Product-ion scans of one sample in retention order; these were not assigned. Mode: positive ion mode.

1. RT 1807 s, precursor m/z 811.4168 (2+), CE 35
665.886 0.08, 666.553 0.08, 680.110 0.48, 680.916 0.07, 722.661 0.09
736.604 1.00, 737.541 0.14, 788.122 0.18, 793.696 0.08, 801.676 0.08
1065.446 0.08, 1164.523 0.17, 1165.574 0.09, 1221.603 0.07

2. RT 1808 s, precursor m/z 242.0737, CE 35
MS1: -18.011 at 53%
98.920 0.11, 168.131 0.09, 169.190 0.12, 195.852 0.30, 199.188 0.20
201.018 0.96, 204.133 1.00, 206.186 0.55, 209.034 0.10, 213.176 0.19
214.095 0.53, 224.016 0.76, 227.145 0.31, 229.871 0.24

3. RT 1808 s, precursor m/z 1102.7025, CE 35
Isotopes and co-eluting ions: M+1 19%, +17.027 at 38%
339.089 0.13, 485.304 0.18, 486.290 0.24, 607.307 0.14, 608.372 0.08
647.330 0.22, 648.406 0.25, 665.315 0.93, 666.303 1.00, 892.385 0.12
893.329 0.11, 1044.415 0.33, 1083.957 0.12, 1084.652 0.44

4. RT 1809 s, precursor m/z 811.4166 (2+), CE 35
666.071 0.13, 680.164 0.48, 681.055 0.08, 722.587 0.11, 736.611 1.00
737.514 0.20, 788.174 0.18, 788.923 0.05, 793.264 0.08, 794.154 0.05
1065.482 0.06, 1164.540 0.17, 1165.530 0.11, 1221.561 0.08

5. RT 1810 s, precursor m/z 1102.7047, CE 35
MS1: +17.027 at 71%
485.373 0.19, 486.359 0.14, 607.258 0.13, 608.340 0.13, 647.322 0.19
648.373 0.22, 665.302 0.82, 666.397 1.00, 892.618 0.11, 893.474 0.09
971.442 0.09, 1043.940 0.14, 1044.629 0.15, 1084.578 0.41

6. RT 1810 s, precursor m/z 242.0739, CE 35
88.047 0.11, 150.162 0.14, 172.129 0.09, 179.107 0.12, 185.166 0.17
196.151 0.31, 197.925 0.29, 201.186 0.22, 203.840 0.29, 204.931 0.12
219.272 0.11, 223.204 0.13, 224.236 1.00, 233.104 0.15

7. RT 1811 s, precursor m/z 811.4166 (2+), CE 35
666.053 0.12, 679.789 0.25, 680.578 0.29, 722.606 0.12, 736.584 1.00
737.429 0.17, 788.145 0.18, 793.206 0.06, 801.736 0.08, 1065.495 0.07
1164.590 0.18, 1165.610 0.12, 1221.611 0.06, 1222.569 0.05

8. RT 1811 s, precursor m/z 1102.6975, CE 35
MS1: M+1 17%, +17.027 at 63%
339.230 0.09, 485.267 0.30, 486.237 0.20, 607.265 0.11, 647.333 0.31
648.172 0.25, 665.248 1.00, 666.309 0.84, 891.341 0.10, 892.496 0.12
893.416 0.09, 1044.428 0.29, 1083.476 0.12, 1084.592 0.55

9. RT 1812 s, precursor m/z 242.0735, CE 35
160.013 0.19, 168.149 0.45, 169.845 0.40, 182.121 0.27, 199.203 0.62
199.987 0.61, 201.084 0.48, 204.061 0.44, 205.868 0.39, 207.049 0.33
213.933 1.00, 224.167 0.61, 227.874 0.18, 232.939 0.80

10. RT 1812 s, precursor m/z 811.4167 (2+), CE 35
666.086 0.16, 680.112 0.78, 681.053 0.13, 722.631 0.24, 736.319 0.81
737.015 1.00, 788.124 0.31, 789.012 0.10, 793.713 0.14, 801.882 0.13
1065.475 0.11, 1164.558 0.24, 1165.564 0.14, 1221.611 0.11

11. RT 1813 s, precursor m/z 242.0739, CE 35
88.076 0.26, 141.001 0.18, 141.986 0.18, 165.994 0.20, 184.992 0.21
189.231 0.37, 200.098 0.22, 201.039 1.00, 204.088 0.30, 205.154 0.21
214.088 0.25, 215.180 0.19, 219.064 0.41, 224.281 0.72

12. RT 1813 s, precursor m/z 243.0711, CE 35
102.137 0.17, 116.097 0.09, 150.070 0.11, 182.100 0.10, 199.086 0.23
200.122 0.10, 202.225 0.45, 205.100 0.12, 214.189 0.12, 215.142 0.11
219.079 0.20, 225.113 0.94, 229.069 0.11, 235.013 1.00

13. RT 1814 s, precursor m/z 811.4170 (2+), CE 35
665.837 0.08, 666.658 0.06, 679.816 0.24, 680.528 0.29, 722.651 0.12
736.594 1.00, 737.478 0.15, 788.133 0.18, 793.167 0.06, 793.979 0.06
1065.505 0.07, 1164.523 0.16, 1165.475 0.10, 1221.624 0.06

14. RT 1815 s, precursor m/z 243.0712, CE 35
77.107 0.09, 102.125 0.10, 142.825 0.07, 144.070 0.07, 173.147 0.09
187.147 0.09, 188.018 0.09, 197.044 0.23, 199.050 0.32, 202.103 0.98
211.253 0.11, 215.104 0.19, 224.956 1.00, 229.037 0.10

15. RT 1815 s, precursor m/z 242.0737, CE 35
102.090 0.18, 157.119 0.34, 166.987 0.18, 168.159 0.31, 177.224 0.21
186.030 0.31, 190.155 0.24, 196.198 0.19, 197.122 0.20, 199.170 0.43
200.070 0.45, 201.020 1.00, 204.004 0.74, 233.108 0.47

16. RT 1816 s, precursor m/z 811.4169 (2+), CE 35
666.062 0.11, 679.856 0.32, 680.649 0.29, 722.623 0.10, 736.615 1.00
737.527 0.15, 787.827 0.09, 788.535 0.11, 793.180 0.09, 801.706 0.08
1065.477 0.07, 1164.630 0.13, 1165.574 0.10, 1221.585 0.07

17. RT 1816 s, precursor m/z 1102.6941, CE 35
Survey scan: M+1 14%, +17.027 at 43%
339.217 0.10, 485.250 0.15, 486.188 0.27, 487.313 0.09, 608.349 0.10
647.274 0.17, 648.373 0.30, 665.254 0.91, 666.315 1.00, 971.515 0.10
1043.890 0.12, 1044.641 0.24, 1083.887 0.12, 1084.727 0.53

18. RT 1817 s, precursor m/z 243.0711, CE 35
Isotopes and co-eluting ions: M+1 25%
101.975 0.27, 140.982 0.12, 149.176 0.13, 165.973 0.11, 173.157 0.16
188.932 0.17, 197.192 0.11, 199.081 0.28, 202.182 0.87, 221.100 0.34
222.145 0.18, 223.062 0.09, 225.143 1.00, 234.032 0.31

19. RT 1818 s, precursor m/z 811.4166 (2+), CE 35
665.745 0.06, 666.546 0.07, 680.070 0.46, 680.990 0.09, 722.645 0.12
736.582 1.00, 737.510 0.21, 788.103 0.17, 793.169 0.05, 793.987 0.05
801.677 0.06, 1065.534 0.07, 1164.587 0.18, 1165.609 0.08

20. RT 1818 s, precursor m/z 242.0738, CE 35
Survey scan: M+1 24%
164.119 0.13, 196.052 0.26, 199.237 0.32, 200.149 0.23, 201.047 0.61
204.061 0.87, 206.160 0.41, 210.197 0.20, 212.216 0.19, 213.998 0.57
218.953 0.15, 223.928 1.00, 225.107 0.19, 229.894 0.30

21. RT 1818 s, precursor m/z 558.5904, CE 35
456.365 0.12, 457.075 0.04, 462.364 1.00, 465.522 0.06, 466.126 0.09
471.078 0.14, 471.695 0.95, 472.372 0.10, 503.251 0.20, 509.431 0.12
510.078 0.03, 537.547 0.05, 546.441 0.14, 547.128 0.19

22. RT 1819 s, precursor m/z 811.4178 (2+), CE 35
666.069 0.19, 680.077 0.89, 680.936 0.17, 722.638 0.23, 727.677 0.08
736.380 1.00, 737.034 0.98, 788.114 0.31, 801.601 0.08, 1065.483 0.13
1164.501 0.30, 1165.578 0.18, 1221.631 0.08, 1222.609 0.08

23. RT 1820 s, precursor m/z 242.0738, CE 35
157.076 0.13, 170.002 0.14, 181.234 0.14, 185.015 0.15, 191.119 0.21
199.173 0.36, 200.828 0.52, 204.001 0.43, 205.908 0.15, 214.119 0.35
220.980 0.13, 221.885 0.41, 224.026 1.00, 233.029 0.15

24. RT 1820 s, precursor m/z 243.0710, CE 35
163.132 0.11, 165.154 0.11, 169.182 0.14, 173.099 0.42, 196.938 0.40
201.995 0.59, 209.027 0.14, 212.125 0.31, 222.827 0.18, 225.171 1.00
226.134 0.39, 227.132 0.23, 234.025 0.13, 235.054 0.20

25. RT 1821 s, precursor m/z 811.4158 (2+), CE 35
665.789 0.06, 666.636 0.09, 680.054 0.54, 680.999 0.10, 722.650 0.14
736.611 1.00, 737.525 0.15, 788.144 0.20, 793.182 0.07, 801.654 0.08
1065.496 0.06, 1164.564 0.15, 1165.560 0.09, 1221.560 0.08

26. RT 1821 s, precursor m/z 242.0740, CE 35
130.107 0.24, 185.126 0.22, 199.081 0.19, 201.101 0.85, 204.022 0.35
206.054 0.41, 212.864 0.17, 214.140 0.54, 218.979 0.28, 219.962 0.28
221.250 0.21, 224.218 1.00, 233.190 0.18, 234.245 0.23

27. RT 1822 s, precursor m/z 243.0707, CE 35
160.912 0.13, 187.028 0.16, 198.212 0.20, 198.963 0.41, 200.932 0.32
202.108 1.00, 211.956 0.13, 221.040 0.17, 225.156 0.95, 227.206 0.14
229.068 0.17, 234.295 0.45, 235.171 0.69, 236.075 0.28

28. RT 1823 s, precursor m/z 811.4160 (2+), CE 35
666.006 0.12, 680.080 0.49, 680.980 0.10, 722.580 0.11, 736.577 1.00
737.491 0.19, 787.834 0.09, 788.564 0.13, 793.538 0.08, 801.636 0.06
1065.539 0.07, 1164.551 0.16, 1165.534 0.08, 1221.505 0.06

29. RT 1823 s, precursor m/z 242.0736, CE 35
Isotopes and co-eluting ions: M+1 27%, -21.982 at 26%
109.966 0.13, 123.118 0.15, 168.071 0.19, 170.042 0.23, 179.086 0.20
186.200 0.29, 199.118 0.13, 200.929 1.00, 203.954 0.34, 206.034 0.51
214.193 0.16, 221.234 0.14, 221.975 0.19, 224.202 0.72

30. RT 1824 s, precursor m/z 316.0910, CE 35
233.130 0.27, 245.080 0.21, 246.250 0.31, 260.992 0.20, 270.099 0.36
275.098 0.25, 287.944 0.29, 293.793 0.21, 296.161 0.22, 297.707 1.00
298.334 0.98, 298.970 0.21, 301.147 0.41, 306.713 0.20

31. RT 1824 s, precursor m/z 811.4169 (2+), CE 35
665.789 0.07, 666.533 0.10, 680.085 0.52, 681.034 0.09, 722.618 0.14
736.626 1.00, 737.513 0.22, 788.112 0.19, 789.097 0.07, 793.235 0.08
1065.481 0.10, 1164.602 0.19, 1165.570 0.10, 1221.569 0.08

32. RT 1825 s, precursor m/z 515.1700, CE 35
323.011 0.19, 424.461 0.21, 425.088 0.35, 429.070 0.18, 441.013 0.12
455.834 0.99, 468.939 0.20, 471.047 0.27, 473.795 0.13, 496.879 0.52
497.493 0.12, 499.117 0.31, 500.004 0.31, 501.117 1.00

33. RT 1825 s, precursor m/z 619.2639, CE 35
309.266 0.14, 365.109 0.19, 441.928 0.36, 455.964 0.24, 456.901 1.00
559.474 0.18, 572.963 0.60, 573.902 0.19, 575.054 0.45, 577.571 0.13
585.263 0.15, 586.431 0.16, 600.397 0.31, 601.185 0.42

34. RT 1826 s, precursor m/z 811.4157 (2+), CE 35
666.044 0.15, 680.086 0.45, 681.024 0.10, 722.639 0.11, 727.841 0.06
736.590 1.00, 737.512 0.19, 788.017 0.16, 793.181 0.08, 801.687 0.07
1065.475 0.08, 1164.556 0.18, 1165.546 0.10, 1221.582 0.08

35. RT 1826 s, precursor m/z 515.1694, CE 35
323.000 0.15, 415.405 0.10, 424.847 0.38, 428.846 0.17, 440.835 0.10
455.803 0.75, 468.926 0.08, 471.156 0.14, 473.745 0.12, 496.864 0.30
498.002 0.14, 499.156 0.14, 500.018 0.28, 501.077 1.00

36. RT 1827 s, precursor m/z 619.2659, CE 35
365.036 0.17, 441.884 0.29, 455.943 0.52, 457.180 0.84, 521.421 0.25
558.977 0.23, 572.976 1.00, 574.065 0.31, 575.165 0.37, 578.698 0.25
583.686 0.32, 597.488 0.19, 600.688 0.47, 601.430 0.24

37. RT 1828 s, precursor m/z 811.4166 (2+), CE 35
665.749 0.10, 666.552 0.16, 680.075 0.78, 681.032 0.15, 722.647 0.24
736.400 1.00, 737.060 0.72, 737.932 0.11, 788.118 0.34, 793.218 0.12
801.723 0.13, 1065.489 0.12, 1164.598 0.28, 1165.566 0.20

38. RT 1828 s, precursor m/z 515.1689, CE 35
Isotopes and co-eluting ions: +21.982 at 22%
323.062 0.23, 424.312 0.09, 424.955 0.24, 428.972 0.12, 440.825 0.11
455.872 0.73, 468.712 0.12, 471.301 0.07, 473.830 0.20, 479.214 0.14
487.084 0.14, 497.004 0.42, 499.975 0.28, 501.091 1.00

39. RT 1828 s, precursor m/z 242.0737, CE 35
156.094 0.29, 158.174 0.16, 167.939 0.16, 182.867 0.32, 197.957 0.64
200.937 0.82, 204.066 0.26, 206.112 0.39, 209.993 0.18, 221.141 0.94
222.055 0.19, 224.042 1.00, 225.161 0.29, 234.184 0.19

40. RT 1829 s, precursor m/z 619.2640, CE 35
335.205 0.13, 365.126 0.14, 441.847 0.31, 455.901 0.30, 456.837 1.00
515.404 0.20, 565.597 0.14, 573.122 0.59, 574.318 0.53, 575.218 0.29
577.665 0.17, 594.904 0.18, 600.920 0.60, 601.816 0.30

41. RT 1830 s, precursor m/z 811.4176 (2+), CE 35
666.060 0.10, 679.816 0.21, 680.489 0.24, 722.646 0.11, 736.594 1.00
737.644 0.16, 787.837 0.08, 788.574 0.14, 793.166 0.05, 801.623 0.06
1065.514 0.06, 1164.518 0.16, 1165.531 0.10, 1221.578 0.05

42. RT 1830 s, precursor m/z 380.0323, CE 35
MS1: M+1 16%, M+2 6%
310.005 0.02, 311.866 1.00

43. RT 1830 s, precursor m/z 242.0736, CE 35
97.058 0.15, 130.018 0.21, 134.892 0.19, 160.105 0.14, 197.987 0.27
204.168 0.14, 206.047 0.60, 214.160 0.45, 215.193 0.13, 221.250 0.56
222.191 0.23, 223.948 1.00, 224.993 0.56, 234.022 0.38

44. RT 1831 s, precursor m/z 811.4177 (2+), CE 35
665.947 0.13, 680.045 0.51, 681.018 0.09, 722.665 0.11, 736.601 1.00
737.481 0.20, 787.867 0.09, 788.589 0.15, 793.229 0.08, 801.712 0.05
1065.478 0.08, 1164.592 0.16, 1165.563 0.10, 1221.564 0.06

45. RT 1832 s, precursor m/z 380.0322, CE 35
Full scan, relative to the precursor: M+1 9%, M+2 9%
311.932 1.00

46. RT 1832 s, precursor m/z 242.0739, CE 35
102.128 0.20, 149.081 0.11, 168.015 0.12, 189.206 0.19, 198.187 0.32
201.040 1.00, 203.998 0.26, 206.016 0.43, 211.867 0.20, 224.031 0.65
229.208 0.24, 230.199 0.14, 233.233 0.11, 234.119 0.13

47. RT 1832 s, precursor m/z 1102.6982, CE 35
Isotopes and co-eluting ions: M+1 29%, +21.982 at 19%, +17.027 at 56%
339.197 0.09, 485.272 0.23, 486.233 0.20, 607.348 0.12, 647.203 0.24
648.389 0.22, 665.293 1.00, 666.316 0.84, 892.337 0.14, 893.279 0.07
1043.568 0.10, 1044.531 0.24, 1083.639 0.16, 1084.567 0.38

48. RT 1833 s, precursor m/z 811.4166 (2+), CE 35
666.060 0.10, 680.056 0.51, 680.997 0.10, 722.595 0.11, 727.944 0.07
736.566 1.00, 737.486 0.19, 788.086 0.16, 793.272 0.07, 801.705 0.06
1065.572 0.08, 1164.482 0.15, 1165.509 0.10, 1221.631 0.06

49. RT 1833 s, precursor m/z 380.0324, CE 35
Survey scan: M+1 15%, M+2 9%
310.168 0.02, 311.891 1.00

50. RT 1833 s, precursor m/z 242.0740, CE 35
88.057 0.31, 143.017 0.79, 158.166 0.36, 165.854 0.27, 170.160 0.29
183.193 0.42, 196.192 0.30, 198.042 0.69, 201.096 0.92, 204.056 0.55
221.241 1.00, 223.122 0.47, 224.069 0.76, 224.954 0.26

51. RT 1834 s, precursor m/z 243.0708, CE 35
186.799 0.15, 197.018 0.19, 199.194 0.36, 201.877 1.00, 205.030 0.09
212.880 0.35, 215.001 0.10, 220.754 0.33, 225.254 0.95, 226.228 0.09
230.928 0.27, 233.841 0.18, 235.173 0.90, 236.817 0.09

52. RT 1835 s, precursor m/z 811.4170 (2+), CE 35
665.834 0.09, 666.529 0.09, 680.108 0.56, 681.076 0.09, 722.651 0.16
736.599 1.00, 737.510 0.23, 788.180 0.20, 793.219 0.06, 793.987 0.06
1065.508 0.08, 1164.560 0.19, 1165.574 0.09, 1221.562 0.09

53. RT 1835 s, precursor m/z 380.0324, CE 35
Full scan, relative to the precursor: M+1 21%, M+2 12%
311.901 1.00

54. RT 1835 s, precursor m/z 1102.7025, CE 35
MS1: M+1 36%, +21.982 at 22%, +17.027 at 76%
485.255 0.20, 486.372 0.20, 487.407 0.07, 647.397 0.24, 648.292 0.26
665.278 1.00, 666.292 0.91, 892.617 0.12, 971.304 0.08, 1043.852 0.07
1044.535 0.37, 1074.536 0.09, 1083.510 0.09, 1084.575 0.48

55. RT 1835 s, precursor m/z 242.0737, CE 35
109.100 0.27, 129.907 0.37, 168.128 0.47, 169.008 0.31, 170.197 0.43
183.128 0.30, 199.176 0.22, 201.003 0.41, 204.075 0.65, 205.966 0.42
220.093 0.32, 221.253 0.27, 225.239 0.48, 232.986 1.00

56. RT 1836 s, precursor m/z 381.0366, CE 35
312.025 0.36, 312.968 1.00, 340.070 0.03

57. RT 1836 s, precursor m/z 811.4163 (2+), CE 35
665.757 0.07, 666.600 0.08, 680.103 0.47, 680.975 0.10, 722.621 0.10
736.599 1.00, 737.521 0.22, 788.121 0.19, 793.673 0.06, 801.726 0.05
1065.481 0.07, 1164.604 0.18, 1165.589 0.10, 1221.591 0.07

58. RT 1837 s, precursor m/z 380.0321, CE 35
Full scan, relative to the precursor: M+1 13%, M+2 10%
310.030 0.03, 311.283 0.21, 312.005 1.00, 339.143 0.02

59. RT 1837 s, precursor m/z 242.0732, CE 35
164.905 0.18, 169.197 0.22, 169.996 0.13, 182.035 0.13, 184.015 0.13
200.965 1.00, 204.019 0.51, 206.025 0.29, 210.179 0.33, 218.007 0.10
221.131 0.16, 223.783 0.20, 224.833 0.12, 226.929 0.22

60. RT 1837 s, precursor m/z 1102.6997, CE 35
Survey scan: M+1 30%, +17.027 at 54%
339.144 0.09, 485.283 0.22, 486.248 0.23, 607.266 0.09, 647.371 0.27
648.303 0.31, 665.266 1.00, 666.294 0.96, 746.308 0.06, 892.324 0.16
893.434 0.12, 1044.424 0.30, 1083.539 0.10, 1084.569 0.40

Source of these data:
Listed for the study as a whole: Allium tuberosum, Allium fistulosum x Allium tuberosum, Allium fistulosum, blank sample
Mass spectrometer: LTQ-FT (Thermo Fisher Scientific)
Sample: tissue: leaf; organism: Allium tuberosum; cultivar: Kinumidori
Project: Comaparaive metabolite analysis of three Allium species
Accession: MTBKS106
